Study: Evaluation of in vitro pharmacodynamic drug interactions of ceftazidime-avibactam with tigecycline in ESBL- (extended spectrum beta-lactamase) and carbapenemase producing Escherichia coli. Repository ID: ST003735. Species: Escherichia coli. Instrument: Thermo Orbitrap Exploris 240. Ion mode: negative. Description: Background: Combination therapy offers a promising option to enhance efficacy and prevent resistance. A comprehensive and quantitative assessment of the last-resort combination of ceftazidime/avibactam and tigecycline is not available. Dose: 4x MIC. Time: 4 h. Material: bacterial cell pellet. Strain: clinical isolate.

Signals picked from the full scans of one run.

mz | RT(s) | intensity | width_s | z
61.0182 | 1083 | 1.8e6 | 6 | -
89.0245 | 1083 | 4.4e5 | 3 | -
83.0252 | 1085 | 8.4e5 | 15 | -
106.0412 | 1087 | 7.7e5 | 4 | -
132.8680 | 1087 | 4.6e5 | 6 | -
89.0245 | 1087 | 4.2e5 | 30 | -
61.0182 | 1087 | 2.0e6 | 4 | -
141.0171 | 1087 | 8.3e5 | 28 | -
146.9662 | 1088 | 2.0e5 | 71 | -
167.8369 | 1089 | 1.4e6 | 7 | -
61.0182 | 1090 | 1.9e6 | 4 | -
123.9023 | 1090 | 4.0e5 | 5 | -
60.0174 | 1091 | 2.2e6 | 3 | -
73.0296 | 1092 | 4.9e5 | 11 | -
61.0182 | 1093 | 1.8e6 | 5 | -
132.8680 | 1094 | 6.1e5 | 7 | -
170.8335 | 1094 | 8.4e4 | 31 | -
167.8369 | 1094 | 2.0e6 | 5 | -
61.0182 | 1094 | 1.9e6 | 2 | -
134.8948 | 1096 | 3.6e5 | 32 | -
136.8634 | 1096 | 1.9e5 | 15 | -
73.0296 | 1098 | 5.2e5 | 9 | -
61.0182 | 1099 | 2.0e6 | 9 | -
65.0146 | 1099 | 7.9e5 | 9 | -
123.9022 | 1099 | 4.1e5 | 7 | -
106.0412 | 1099 | 1.6e6 | 4 | 1
83.0252 | 1100 | 1.4e6 | 14 | -
65.0146 | 1100 | 9.6e5 | 7 | -
68.0143 | 1100 | 6.0e5 | 3 | -
109.0409 | 1100 | 5.6e5 | 3 | -
107.0365 | 1100 | 2.6e5 | 3 | -
92.0255 | 1100 | 2.4e5 | 3 | -
145.0522 | 1100 | 2.2e5 | 3 | -
122.0361 | 1100 | 1.9e5 | 3 | -
132.0569 | 1100 | 1.8e5 | 4 | -
120.0569 | 1100 | 1.7e5 | 3 | -
148.0518 | 1100 | 1.6e5 | 3 | -
163.0628 | 1100 | 1.6e5 | 3 | -
136.0518 | 1100 | 1.5e5 | 3 | -
66.0098 | 1100 | 1.5e5 | 3 | -
107.0252 | 1100 | 1.2e5 | 3 | -
134.0362 | 1100 | 1.2e5 | 3 | -
131.0365 | 1100 | 1.1e5 | 3 | -
175.0627 | 1100 | 1.1e5 | 3 | -
110.0361 | 1100 | 1.1e5 | 3 | -
108.0205 | 1100 | 8.8e4 | 4 | -
150.0675 | 1100 | 8.5e4 | 3 | -
121.0521 | 1100 | 7.8e4 | 3 | -
73.0296 | 1102 | 5.2e5 | 3 | -
116.9287 | 1105 | 1.3e6 | 21 | -
66.0099 | 1105 | 1.2e5 | 3 | -
131.0365 | 1105 | 8.2e4 | 2 | -
134.8948 | 1106 | 4.2e5 | 8 | -
60.0173 | 1106 | 1.0e5 | 6 | -
61.0182 | 1107 | 2.0e6 | 4 | -
132.8680 | 1108 | 8.7e5 | 14 | -
65.0146 | 1108 | 8.1e5 | 3 | -
131.0365 | 1108 | 7.7e4 | 9 | -
61.0182 | 1112 | 2.1e6 | 8 | -
192.9116 | 1114 | 4.0e5 | 57 | -
116.9287 | 1115 | 1.2e6 | 4 | -
73.0296 | 1115 | 5.8e5 | 9 | -
61.0182 | 1116 | 2.0e6 | 6 | -
195.9060 | 1116 | 1.3e6 | 45 | 1
83.0252 | 1117 | 1.6e6 | 9 | -
107.0365 | 1117 | 4.4e5 | 6 | -
145.0522 | 1117 | 4.0e5 | 6 | 1
124.0518 | 1117 | 3.4e5 | 11 | -
123.0566 | 1117 | 1.8e5 | 7 | -
131.0365 | 1117 | 1.8e5 | 4 | -
118.0412 | 1117 | 1.8e5 | 13 | -
138.0675 | 1117 | 1.2e5 | 7 | -
144.0569 | 1117 | 8.6e4 | 7 | -
65.0146 | 1117 | 1.2e6 | 11 | -
196.9047 | 1119 | 1.1e5 | 37 | -
61.0182 | 1120 | 2.0e6 | 9 | -
171.0679 | 1120 | 4.0e5 | 9 | 1
136.8634 | 1120 | 2.4e5 | 24 | -
173.0835 | 1120 | 1.2e5 | 9 | -
225.0896 | 1120 | 9.6e4 | 8 | -
212.0944 | 1120 | 9.1e4 | 6 | -
200.0944 | 1120 | 8.6e4 | 9 | -
237.9530 | 1121 | 1.6e5 | 61 | -
109.0409 | 1122 | 9.5e5 | 6 | 1
68.0143 | 1122 | 8.8e5 | 6 | -
132.0569 | 1122 | 4.3e5 | 6 | -
92.0255 | 1122 | 3.3e5 | 13 | -
148.0518 | 1122 | 2.8e5 | 4 | 1
136.0518 | 1122 | 2.8e5 | 4 | -
97.0408 | 1122 | 2.8e5 | 6 | -
130.0412 | 1122 | 2.5e5 | 13 | -
120.0569 | 1122 | 2.3e5 | 13 | -
122.0362 | 1122 | 2.2e5 | 6 | -
95.0252 | 1122 | 2.2e5 | 4 | -
107.0252 | 1122 | 2.0e5 | 3 | -
65.9986 | 1122 | 2.0e5 | 8 | -
133.0521 | 1122 | 1.9e5 | 6 | -
131.0365 | 1122 | 1.8e5 | 8 | -
150.0675 | 1122 | 1.8e5 | 6 | -
110.0361 | 1122 | 1.7e5 | 13 | -
66.0098 | 1122 | 1.6e5 | 8 | -
98.0249 | 1122 | 1.6e5 | 4 | -
105.0460 | 1122 | 1.5e5 | 13 | -
147.0678 | 1122 | 1.4e5 | 6 | -
108.0205 | 1122 | 1.3e5 | 8 | -
134.0725 | 1122 | 1.1e5 | 4 | -
137.0358 | 1122 | 1.1e5 | 3 | -
104.0256 | 1122 | 9.7e4 | 6 | -
125.0358 | 1122 | 9.2e4 | 5 | -
149.0471 | 1122 | 9.0e4 | 7 | -
121.0409 | 1122 | 9.0e4 | 4 | -
73.0296 | 1124 | 6.2e5 | 4 | -
136.8634 | 1124 | 2.7e5 | 3 | -
90.0099 | 1125 | 1.9e5 | 4 | -
106.0411 | 1125 | 1.2e6 | 4 | -
116.0256 | 1126 | 1.1e5 | 2 | -
61.0182 | 1127 | 2.1e6 | 3 | -
85.9997 | 1128 | 1.0e5 | 74 | -
61.0181 | 1129 | 2.1e6 | 3 | -
216.8540 | 1129 | 1.7e5 | 64 | -
73.0296 | 1130 | 6.5e5 | 4 | -
213.0896 | 1131 | 1.9e5 | 6 | -
183.0679 | 1131 | 1.4e5 | 7 | -
239.1053 | 1131 | 9.0e4 | 7 | -
61.0183 | 1132 | 2.0e6 | 2 | -
688.4909 | 1134 | 1.3e5 | 41 | -
61.0182 | 1135 | 2.1e6 | 11 | -
186.0787 | 1135 | 4.0e5 | 4 | -
225.0896 | 1135 | 1.9e5 | 4 | -
210.0787 | 1135 | 1.7e5 | 4 | -
212.0944 | 1135 | 1.4e5 | 6 | -
187.0628 | 1135 | 1.3e5 | 6 | -
200.0944 | 1135 | 1.3e5 | 4 | -
214.0737 | 1135 | 1.1e5 | 4 | -
237.0897 | 1135 | 1.1e5 | 7 | -
196.0631 | 1135 | 9.3e4 | 7 | -
174.0787 | 1135 | 8.9e4 | 3 | -
91.0303 | 1138 | 6.1e5 | 8 | -
65.0146 | 1139 | 2.0e6 | 3 | -
83.0252 | 1139 | 1.8e6 | 4 | -
150.0675 | 1140 | 2.8e5 | 4 | -
136.8634 | 1140 | 2.4e5 | 12 | -
149.0471 | 1140 | 1.1e5 | 5 | -
228.0893 | 1140 | 9.1e4 | 10 | -
109.0408 | 1140 | 1.7e6 | 4 | -
91.0302 | 1140 | 1.4e6 | 2 | -
107.0364 | 1140 | 1.2e6 | 3 | -
145.0521 | 1140 | 1.1e6 | 2 | -
132.0569 | 1140 | 9.4e5 | 4 | 1
68.0143 | 1140 | 7.5e5 | 5 | -
124.0518 | 1140 | 7.3e5 | 4 | 1
130.0412 | 1140 | 7.1e5 | 3 | 1
171.0679 | 1140 | 7.0e5 | 4 | 1
157.0522 | 1140 | 6.6e5 | 4 | -
92.0255 | 1140 | 6.6e5 | 4 | -
120.0569 | 1140 | 6.2e5 | 4 | -
186.0787 | 1140 | 5.5e5 | 4 | 1
159.0679 | 1140 | 5.4e5 | 4 | 1
118.0412 | 1140 | 5.2e5 | 4 | -
163.0628 | 1140 | 5.1e5 | 4 | 1
131.0365 | 1140 | 5.1e5 | 3 | -
105.0460 | 1140 | 4.8e5 | 3 | -
133.0521 | 1140 | 4.7e5 | 4 | -
82.0299 | 1140 | 4.5e5 | 4 | -
148.0519 | 1140 | 4.2e5 | 4 | -
123.0566 | 1140 | 4.0e5 | 3 | -
65.9986 | 1140 | 3.7e5 | 5 | -
67.0303 | 1140 | 3.6e5 | 5 | -
97.0408 | 1140 | 3.4e5 | 4 | -
136.0518 | 1140 | 3.4e5 | 4 | -
66.0098 | 1140 | 3.3e5 | 2 | -
134.0362 | 1140 | 3.2e5 | 5 | -
198.0787 | 1140 | 3.1e5 | 5 | 1
147.0678 | 1140 | 3.1e5 | 4 | -
110.0361 | 1140 | 3.1e5 | 4 | -
121.0521 | 1140 | 3.0e5 | 4 | -
173.0835 | 1140 | 3.0e5 | 4 | -
114.9364 | 1140 | 3.0e5 | 5 | -
90.0098 | 1140 | 2.9e5 | 2 | -
116.0256 | 1140 | 2.9e5 | 3 | -
122.0362 | 1140 | 2.9e5 | 4 | -
175.0627 | 1140 | 2.8e5 | 5 | -
107.0252 | 1140 | 2.6e5 | 4 | -
144.0569 | 1140 | 2.4e5 | 4 | -
172.0631 | 1140 | 2.4e5 | 5 | -
134.0726 | 1140 | 2.4e5 | 4 | -
104.0256 | 1140 | 2.3e5 | 3 | -
95.0252 | 1140 | 2.3e5 | 5 | -
213.0896 | 1140 | 2.3e5 | 11 | -
108.0205 | 1140 | 2.1e5 | 4 | -
189.0784 | 1140 | 2.1e5 | 5 | -
146.0726 | 1140 | 2.0e5 | 2 | -
204.9349 | 1140 | 2.0e5 | 6 | -
162.0675 | 1140 | 1.9e5 | 5 | -
177.0784 | 1140 | 1.9e5 | 6 | -
96.0568 | 1140 | 1.8e5 | 3 | -
225.0896 | 1140 | 1.8e5 | 5 | -
184.0631 | 1140 | 1.8e5 | 4 | -
183.0678 | 1140 | 1.7e5 | 3 | -
210.0787 | 1140 | 1.6e5 | 3 | -
